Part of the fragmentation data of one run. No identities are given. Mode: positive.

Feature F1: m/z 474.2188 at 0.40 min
++++ [above 50% of base peak]: [132.102]
+++ [20-50%]: [86.097]
++ [5-20%]: [133.062,133.106,136.062,200.048]
+ [below 5%]: [127.040,201.049,214.059,268.105]

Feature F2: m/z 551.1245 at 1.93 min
++++ [above 50% of base peak]: [163.040]
++ [5-20%]: [135.044,145.028,164.045,249.029,273.029,411.058,429.071]
+ [below 5%]: [323.047,374.080,377.084,393.053,405.072,412.065,430.080]

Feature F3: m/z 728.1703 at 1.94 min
++++ [above 50% of base peak]: [377.086]
+++ [20-50%]: [163.040]
++ [5-20%]: [355.101,378.089]
+ [below 5%]: [164.042,374.077]

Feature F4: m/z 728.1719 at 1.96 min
++++ [above 50% of base peak]: [377.085]
+++ [20-50%]: [163.040]
++ [5-20%]: [355.105,378.088]
+ [below 5%]: [374.077]

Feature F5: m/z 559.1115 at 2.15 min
++++ [above 50% of base peak]: [377.085]
+++ [20-50%]: [163.039,378.087]
++ [5-20%]: [203.052,359.075]
+ [below 5%]: [164.044,205.072,215.055,379.088,409.014,411.061]

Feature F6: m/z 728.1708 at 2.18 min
++++ [above 50% of base peak]: [377.085]
+++ [20-50%]: [163.040]
++ [5-20%]: [355.103,374.077,378.089]
+ [below 5%]: [164.044]

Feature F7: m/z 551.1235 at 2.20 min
++++ [above 50% of base peak]: [163.039]
++ [5-20%]: [164.043,273.029,393.051,411.061,429.073]
+ [below 5%]: [135.046,145.028,195.088,231.020,249.032,374.079,387.060,405.071,430.073]

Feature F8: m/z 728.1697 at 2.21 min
++++ [above 50% of base peak]: [377.086]
+++ [20-50%]: [163.040]
++ [5-20%]: [355.102,378.088]
+ [below 5%]: [164.043,374.078]

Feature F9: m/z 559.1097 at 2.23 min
++++ [above 50% of base peak]: [377.085]
+++ [20-50%]: [163.038]
++ [5-20%]: [145.028,164.040,203.054,378.087]
+ [below 5%]: [205.071,215.053,359.078,379.090,409.027]

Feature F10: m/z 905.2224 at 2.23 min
++++ [above 50% of base peak]: [163.040,374.077]
+++ [20-50%]: [551.123,551.626,747.147]
++ [5-20%]: [164.042,375.078,411.061,552.129,553.120,567.101,585.112,748.146]
+ [below 5%]: [377.085,383.085,399.066,429.066,552.633,586.109,603.126]

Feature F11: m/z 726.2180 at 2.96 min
++++ [above 50% of base peak]: [375.127]
++ [5-20%]: [163.040,376.130,377.085]
+ [below 5%]: [199.096,359.085]

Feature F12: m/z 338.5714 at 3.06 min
++++ [above 50% of base peak]: [147.045]
++ [5-20%]: [119.051,139.039,145.033,148.049,177.055]
+ [below 5%]: [91.055]

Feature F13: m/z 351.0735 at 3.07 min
++++ [above 50% of base peak]: [163.039]
+++ [20-50%]: [135.045,349.184]
++ [5-20%]: [123.047,139.044,145.028]
+ [below 5%]: [117.032,120.083,127.041,179.003,181.055,188.025,197.011,247.064,251.041,255.018]

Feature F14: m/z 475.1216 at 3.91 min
++++ [above 50% of base peak]: [475.122]
+++ [20-50%]: [313.068]
++ [5-20%]: [123.046,129.100,185.042,255.050,311.069,315.082,329.033,347.046,365.054,473.203]

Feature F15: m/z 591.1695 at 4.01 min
++++ [above 50% of base peak]: [591.167]
+++ [20-50%]: [317.089]
++ [5-20%]: [318.107]
+ [below 5%]: [129.103,139.041,297.071,443.120]

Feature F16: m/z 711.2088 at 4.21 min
++++ [above 50% of base peak]: [301.073]
+++ [20-50%]: [139.039,283.059]
++ [5-20%]: [123.045,133.064,163.039,213.057,255.066,259.097,284.063,287.053,302.075,421.088,421.126]

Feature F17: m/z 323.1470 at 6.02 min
++++ [above 50% of base peak]: [209.152]
+++ [20-50%]: [323.149]
++ [5-20%]: [127.071,210.154,251.126,321.278]
+ [below 5%]: [139.074]

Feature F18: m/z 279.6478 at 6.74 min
++++ [above 50% of base peak]: [125.000,184.075]
+++ [20-50%]: [86.099,104.108,198.969,216.979,240.101]
++ [5-20%]: [112.990,118.920,131.003,136.932,137.064,139.028,147.046,149.012,154.943,162.949,165.056,166.060,172.954,180.960,181.025,185.081,189.053,190.959,199.976,210.971,257.106]

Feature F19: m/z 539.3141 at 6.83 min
++++ [above 50% of base peak]: [483.249]
+++ [20-50%]: [104.108]
++ [5-20%]: [146.983,337.276,484.252,502.331]
+ [below 5%]: [86.097,337.205,473.198,539.314]

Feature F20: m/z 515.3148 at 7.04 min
++++ [above 50% of base peak]: [459.250]
+++ [20-50%]: [104.107,313.275]
++ [5-20%]: [146.982,184.075,460.252,478.332]
+ [below 5%]: [86.098,314.281,359.178,415.225,449.196,479.322,485.782,515.312]

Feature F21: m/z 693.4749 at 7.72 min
++++ [above 50% of base peak]: [693.477]
++ [5-20%]: [551.509]
+ [below 5%]: [184.074]

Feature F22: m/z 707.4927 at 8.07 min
++++ [above 50% of base peak]: [707.491]
++ [5-20%]: [184.074]
+ [below 5%]: [133.087,177.113,309.275,563.434]

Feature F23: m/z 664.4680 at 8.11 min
++++ [above 50% of base peak]: [622.027,664.470]
++ [5-20%]: [365.104]

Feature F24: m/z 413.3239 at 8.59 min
++++ [above 50% of base peak]: [413.326]
+++ [20-50%]: [337.206]
++ [5-20%]: [86.098,338.209,339.218,340.218,355.221]
+ [below 5%]: [321.212,357.232]

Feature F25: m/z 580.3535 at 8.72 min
++++ [above 50% of base peak]: [580.353]
+++ [20-50%]: [309.280]
++ [5-20%]: [310.275,577.515,578.521]

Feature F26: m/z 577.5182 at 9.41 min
++++ [above 50% of base peak]: [577.519]
++ [5-20%]: [93.073,95.086,107.088,109.101,135.119,149.134,239.234,265.255,337.208,575.502]

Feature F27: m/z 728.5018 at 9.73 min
++++ [above 50% of base peak]: [184.074,728.498]
+ [below 5%]: [185.078,389.256,447.293]

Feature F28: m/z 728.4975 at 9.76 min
++++ [above 50% of base peak]: [184.074,728.495]
++ [5-20%]: [337.105]
+ [below 5%]: [185.072,505.330]

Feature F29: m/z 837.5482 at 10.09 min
++++ [above 50% of base peak]: [577.521]
+++ [20-50%]: [184.075,578.524]
++ [5-20%]: [239.238,265.254,579.526]
+ [below 5%]: [313.275,575.506,834.598]

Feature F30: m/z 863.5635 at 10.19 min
++++ [above 50% of base peak]: [283.020,603.534,604.539]
++ [5-20%]: [265.253,284.023,339.288,577.519,578.524,605.544,859.532,860.534,861.532]
+ [below 5%]: [247.241]

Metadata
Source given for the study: food metagenome
MS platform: maXis
Extract: ethanol-water
Material: food
Method: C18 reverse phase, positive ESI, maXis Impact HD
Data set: GFOP - Food - Plate1-26;28
